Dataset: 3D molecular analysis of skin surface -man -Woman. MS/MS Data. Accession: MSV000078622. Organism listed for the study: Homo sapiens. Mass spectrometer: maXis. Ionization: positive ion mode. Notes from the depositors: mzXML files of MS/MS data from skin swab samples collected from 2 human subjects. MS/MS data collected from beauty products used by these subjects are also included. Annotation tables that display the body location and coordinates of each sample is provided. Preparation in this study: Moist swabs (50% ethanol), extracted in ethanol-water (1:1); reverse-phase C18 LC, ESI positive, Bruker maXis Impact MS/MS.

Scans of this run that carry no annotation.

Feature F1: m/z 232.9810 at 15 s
peak_mz: 97.9699, 106.9463, 119.9992, 125.0336, 125.9854, 129.9399, 130.9284, 139.0158, 140.9155, 142.9232, 154.0143, 162.9189, 165.9859, 169.8586, 185.0616, 189.0017, 189.9874, 190.0048, 191.0451, 197.0428, 198.9372, 199.9667, 200.0275, 200.9894, 201.0176, 203.0114, 204.0787, 204.9280, 214.9157, 216.9734, 217.0478, 218.0269, 221.0931, 223.0798, 225.0813, 231.0664
Abundance: 0.32, 0.39, 0.31, 0.32, 0.39, 0.33, 0.40, 0.33, 0.67, 0.32, 0.41, 0.38, 0.34, 0.38, 0.29, 0.42, 0.31, 0.45, 0.31, 0.39, 1.00, 0.35, 0.36, 0.40, 0.42, 0.34, 0.46, 0.53, 0.92, 0.31, 0.81, 0.42, 0.34, 0.34, 0.36, 0.29

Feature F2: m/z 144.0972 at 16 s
peak_mz: 94.0652, 102.0371, 110.0136, 125.9835, 128.0173, 128.9827, 129.0211, 142.1396, 144.0974
Abundance: 0.92, 1.00, 1.00, 0.85, 0.56, 0.62, 0.25, 0.63, 0.60

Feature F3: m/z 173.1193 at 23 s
peak_mz: 110.0135, 130.0013, 131.9025, 140.0101, 142.9447, 151.9975, 153.1255, 153.9539, 154.9727, 154.9926, 156.9781, 170.9783
Abundance: 1.00, 0.69, 0.73, 0.68, 0.81, 0.85, 0.66, 0.73, 0.54, 0.68, 0.61, 0.88

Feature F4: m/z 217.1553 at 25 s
peak_mz: 133.9235, 136.9196, 164.1048, 166.8974, 173.1295, 193.0002, 198.9554, 213.9654, 215.0495, 215.1079
Abundance: 0.65, 0.52, 1.00, 0.65, 0.82, 0.72, 0.90, 0.62, 0.65, 0.42

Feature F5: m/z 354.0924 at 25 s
peak_mz: 136.9941, 142.1228, 147.9938, 160.1365, 161.0149, 161.1399, 167.9710, 168.0097, 172.9980, 175.1006, 188.0894, 218.1748, 219.1716, 251.0165, 251.9404, 253.0148, 254.0704, 267.0320, 267.0873, 269.0484, 288.0064, 292.3589, 298.0165, 301.0469, 301.1091, 310.0204, 310.0689, 312.0122, 321.8423, 334.9376, 335.0614, 337.0055, 337.9595, 351.2834, 352.0247, 352.2888
Abundance: 0.14, 0.16, 0.11, 0.19, 0.17, 0.32, 0.10, 0.19, 0.24, 0.16, 0.15, 0.34, 0.20, 0.18, 0.19, 0.14, 0.19, 0.16, 0.11, 0.18, 0.13, 0.18, 0.13, 0.18, 0.08, 0.37, 0.13, 0.14, 0.08, 0.14, 0.19, 0.22, 0.15, 1.00, 0.20, 0.76

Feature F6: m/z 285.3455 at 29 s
peak_mz: 105.0658, 110.0614, 125.0982, 145.0050, 182.9860, 186.0265, 191.1772, 199.0591, 225.2218, 227.1099, 228.1186, 233.2074, 240.0696, 247.2352, 258.1108, 268.2720, 282.9002, 283.0944, 283.1479
Abundance: 0.59, 0.70, 0.84, 0.80, 0.21, 0.63, 0.50, 0.48, 0.50, 0.39, 0.39, 0.46, 0.88, 0.64, 0.80, 1.00, 0.39, 0.82, 0.77

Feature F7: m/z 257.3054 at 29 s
peak_mz: 124.0035, 129.0886, 141.0904, 150.0315, 151.0911, 157.0777, 160.8684, 160.8911, 184.9345, 187.9202, 199.1264, 201.0737, 207.9457, 211.0213, 221.0282, 237.0272, 237.2206, 238.1435, 239.1425, 242.1581
Abundance: 1.00, 0.62, 0.64, 0.78, 0.67, 0.67, 0.95, 0.10, 0.90, 0.95, 0.72, 0.59, 0.71, 0.69, 0.64, 0.69, 0.93, 0.67, 0.83, 0.81

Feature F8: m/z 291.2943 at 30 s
peak_mz: 116.8403, 116.9651, 140.1089, 142.9090, 144.1008, 155.9824, 157.0827, 158.1168, 160.0569, 160.1336, 161.1360, 179.9839, 203.0739, 207.8739, 215.0990, 221.0459, 231.0036, 235.0921, 246.1813, 252.0603, 266.9890, 272.1445, 273.2145, 274.1637, 274.2131, 275.8762, 276.1638
Abundance: 0.11, 0.17, 0.18, 0.17, 0.12, 0.20, 0.15, 0.18, 0.20, 1.00, 0.18, 0.15, 0.05, 0.13, 0.09, 0.12, 0.10, 0.14, 0.06, 0.21, 0.13, 0.16, 0.45, 0.12, 0.12, 0.08, 0.06

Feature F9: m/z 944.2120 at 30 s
peak_mz: 157.0928, 275.0509, 337.8461, 396.4715, 438.1873, 490.9111, 507.7483, 533.0103, 558.7867, 615.9770, 629.8419, 638.7115, 640.3721, 674.1695, 685.1561, 686.9437, 715.2339, 743.7204, 792.3724, 822.7178, 834.2178, 836.9037, 838.8908, 863.8372, 875.9557, 881.0334, 881.4587, 881.9254, 941.0403
Abundance: 0.58, 0.68, 0.55, 0.33, 0.47, 0.53, 0.57, 0.38, 0.58, 0.45, 0.63, 0.48, 0.20, 0.55, 0.77, 1.00, 0.67, 0.60, 0.57, 0.53, 0.53, 0.47, 0.32, 0.52, 0.48, 0.47, 0.10, 0.57, 0.42

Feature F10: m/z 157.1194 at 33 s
peak_mz: 106.9917, 110.0511, 110.0698, 113.0583, 128.9554, 128.9893, 135.9435, 139.1099, 141.0504, 141.9592
Abundance: 0.64, 1.00, 0.62, 0.69, 0.93, 0.75, 0.75, 0.69, 0.60, 0.45

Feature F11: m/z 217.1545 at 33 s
peak_mz: 157.0829, 158.9462, 175.0085, 176.9909, 177.9664, 199.0087, 211.2499, 215.1225
Abundance: 1.00, 0.96, 0.78, 0.80, 0.82, 0.65, 0.15, 0.82

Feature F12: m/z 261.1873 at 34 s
peak_mz: 130.1216, 143.8836, 171.9710, 173.0085, 175.9627, 187.0240, 191.0564, 194.0493, 216.8946
Abundance: 0.61, 0.67, 0.09, 0.49, 0.49, 0.79, 0.68, 1.00, 0.67

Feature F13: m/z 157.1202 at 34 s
peak_mz: 95.0111, 97.0623, 101.0205, 106.9917, 110.0719, 112.0270, 113.0562, 116.9803, 117.0384, 117.1137, 117.9312, 124.8336, 137.0221, 140.1208, 141.9569, 155.0471, 155.0645
Abundance: 0.46, 0.42, 0.63, 0.77, 0.45, 0.41, 0.36, 0.33, 0.55, 0.40, 1.00, 0.43, 0.41, 0.71, 0.38, 0.31, 0.37

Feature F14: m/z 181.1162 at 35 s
peak_mz: 97.9693, 133.0040, 139.0770, 141.9595, 142.9400, 143.9170, 154.0824, 159.9714, 177.9770
Abundance: 0.43, 0.44, 0.54, 1.00, 0.38, 0.37, 0.37, 0.34, 0.46

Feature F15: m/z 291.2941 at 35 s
peak_mz: 117.0255, 133.1073, 140.0997, 145.0339, 157.0854, 160.0569, 160.1321, 161.1393, 162.9217, 171.1371, 180.8981, 202.1140, 209.0750, 211.9417, 229.9315, 249.9830, 251.9721, 257.0062, 273.2195, 274.2200, 274.7804, 279.0682
Abundance: 0.26, 0.41, 0.43, 0.46, 0.47, 0.43, 1.00, 0.53, 0.49, 0.10, 0.38, 0.45, 0.64, 0.20, 0.45, 0.59, 0.44, 0.38, 0.92, 0.44, 0.14, 0.07

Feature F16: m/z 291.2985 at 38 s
peak_mz: 107.1029, 114.0931, 116.1018, 131.9735, 139.0396, 142.1229, 146.1191, 158.1145, 160.1325, 204.0251, 205.9851, 218.9420, 231.1188, 235.0557, 247.0878, 247.7795, 252.0764, 256.0534, 273.2176, 274.2266, 289.1122
Abundance: 0.28, 0.29, 0.27, 0.29, 0.07, 0.29, 0.24, 0.20, 1.00, 0.41, 0.33, 0.39, 0.38, 0.34, 0.28, 0.41, 0.28, 0.48, 0.46, 0.48, 0.25

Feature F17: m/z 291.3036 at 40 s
peak_mz: 137.0525, 157.0827, 158.8410, 160.0595, 160.1326, 163.9749, 221.1320, 228.0408, 237.1807, 243.0387, 249.9549, 253.0124, 267.1753, 271.0596, 272.9267, 273.1898, 273.2161, 275.1600, 289.1157, 289.2071
Abundance: 0.27, 0.26, 0.14, 0.24, 1.00, 0.26, 0.07, 0.26, 0.22, 0.17, 0.16, 0.17, 0.24, 0.28, 0.19, 0.25, 0.39, 0.19, 0.27, 0.22

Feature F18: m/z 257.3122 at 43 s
peak_mz: 146.9692, 150.9200, 169.0144, 183.9806, 196.9062, 200.9811, 211.0069, 227.1340, 227.9864, 243.1252
Abundance: 0.71, 0.69, 0.44, 0.56, 0.58, 0.58, 1.00, 0.73, 0.76, 0.58

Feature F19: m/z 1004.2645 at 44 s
peak_mz: 241.8053, 433.3398, 512.6782, 518.4476, 566.6592, 585.2820, 642.3871, 644.8607, 793.1841, 795.3150, 796.1401, 799.3603, 803.8163, 832.9418, 853.7955, 921.7477, 923.2404, 943.9789, 944.3079, 945.0112, 945.9902
Abundance: 0.29, 0.35, 0.17, 0.35, 0.11, 0.46, 0.36, 0.41, 0.26, 0.29, 0.27, 0.23, 0.26, 0.20, 0.33, 0.17, 0.07, 1.00, 0.17, 0.49, 0.11

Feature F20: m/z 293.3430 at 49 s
peak_mz: 78.9613, 102.1013, 107.0885, 128.1703, 142.1256, 157.0829, 160.1321, 161.0528, 161.1387, 175.9653, 182.8597, 205.0153, 209.1556, 220.9307, 227.0412, 232.9646, 234.8879, 252.0984, 254.0355, 273.2199, 279.2444, 291.1219, 291.1966, 291.2339
Abundance: 0.47, 0.49, 0.58, 0.16, 0.44, 0.53, 1.00, 0.16, 0.54, 0.53, 0.23, 0.35, 0.16, 0.44, 0.18, 0.37, 0.48, 0.27, 0.36, 0.80, 0.35, 0.37, 0.44, 0.27

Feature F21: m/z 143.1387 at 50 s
peak_mz: 97.9681, 118.0436, 125.0983, 127.0733, 128.9553
Abundance: 0.75, 1.00, 0.81, 0.96, 0.50

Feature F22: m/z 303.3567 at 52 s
peak_mz: 101.0624, 135.9736, 146.9622, 185.0103, 187.0048, 225.0099, 252.1172, 260.0324, 261.0312, 265.0716, 267.2985, 285.2780, 286.2829
Abundance: 0.40, 0.23, 0.44, 0.39, 0.45, 0.13, 0.48, 0.37, 0.12, 0.24, 0.21, 0.36, 1.00

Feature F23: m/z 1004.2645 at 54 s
peak_mz: 153.0565, 241.1262, 413.4922, 544.3240, 617.8646, 642.9928, 644.6689, 686.8444, 709.5617, 715.8883, 719.9241, 729.0554, 789.8481, 794.1150, 808.0080, 843.3743, 881.8483, 896.4675, 909.8679, 922.0562, 939.7587, 943.9976, 945.0038, 946.0203, 957.2538, 985.8316, 989.9153
Abundance: 0.29, 0.31, 0.15, 0.40, 0.29, 0.34, 0.34, 0.29, 0.18, 0.20, 0.35, 0.08, 0.26, 0.18, 0.21, 0.26, 0.29, 0.53, 0.25, 0.23, 0.25, 1.00, 0.29, 0.29, 0.22, 0.16, 0.05

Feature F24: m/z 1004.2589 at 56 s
peak_mz: 467.9697, 519.9619, 536.9216, 558.8474, 589.3567, 692.4927, 797.9265, 821.5933, 848.9825, 849.4754, 907.8700, 943.8066, 943.9975, 944.9843, 945.0663, 950.6163
Abundance: 0.18, 0.33, 0.20, 0.16, 0.23, 0.27, 0.24, 0.11, 0.30, 0.22, 0.29, 0.21, 1.00, 0.38, 0.22, 0.13

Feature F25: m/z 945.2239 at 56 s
peak_mz: 183.1018, 379.0872, 539.2202, 613.8549, 625.0269, 634.6343, 673.9210, 711.8636, 725.8513, 829.4310, 846.6130, 852.9992, 867.6127, 873.8951, 888.5908, 897.6679, 902.7932, 908.0978, 914.7837, 942.9327
Abundance: 0.68, 0.60, 0.70, 0.56, 0.47, 0.37, 1.00, 0.81, 0.40, 0.47, 0.84, 0.33, 0.58, 0.58, 0.44, 0.09, 0.42, 0.54, 0.47, 0.49

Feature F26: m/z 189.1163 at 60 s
peak_mz: 101.9062, 108.9433, 114.9510, 118.0651, 118.9293, 127.0508, 129.1112, 132.0807, 141.9520, 143.0707, 144.0810, 145.9265, 146.0638, 149.9681, 162.9672, 162.9901, 163.9390, 167.0978, 170.1211
Abundance: 0.47, 0.71, 0.39, 0.97, 0.19, 0.61, 0.65, 0.52, 0.48, 0.43, 1.00, 0.32, 0.68, 0.40, 0.43, 0.13, 0.35, 0.06, 0.40

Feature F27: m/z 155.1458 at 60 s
peak_mz: 113.9625, 120.9646, 139.0769, 139.9818
Abundance: 1.00, 0.57, 0.78, 0.69

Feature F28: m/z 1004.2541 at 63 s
peak_mz: 165.0851, 183.1128, 415.2504, 484.1106, 496.7967, 567.0200, 578.6827, 581.6685, 630.9813, 846.1104, 883.6226, 885.7768, 901.6110, 913.9545, 943.9879, 944.9933, 947.0076, 962.7970
Abundance: 0.31, 0.43, 0.23, 0.27, 0.24, 0.17, 0.15, 0.28, 0.26, 0.37, 0.10, 0.24, 0.17, 0.30, 1.00, 0.60, 0.36, 0.04

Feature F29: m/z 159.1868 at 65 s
peak_mz: 97.9701, 102.9353, 106.9876, 112.9568, 113.9635, 116.9609, 117.9378, 122.9644, 141.9635, 142.9615, 143.9958, 157.0829
Abundance: 0.36, 0.43, 0.49, 0.41, 0.24, 0.27, 0.35, 0.21, 1.00, 0.27, 0.60, 0.30

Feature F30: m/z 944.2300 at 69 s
peak_mz: 183.0910, 211.0993, 249.0650, 316.9420, 386.1355, 481.0153, 484.8983, 500.7598, 516.1214, 577.7680, 668.1996, 734.8257, 815.8884, 838.8036, 856.9902, 898.6845, 918.9106
Abundance: 0.20, 0.90, 0.74, 0.88, 1.00, 0.58, 0.60, 0.64, 0.42, 0.78, 0.56, 0.56, 0.66, 0.54, 0.88, 0.48, 0.12
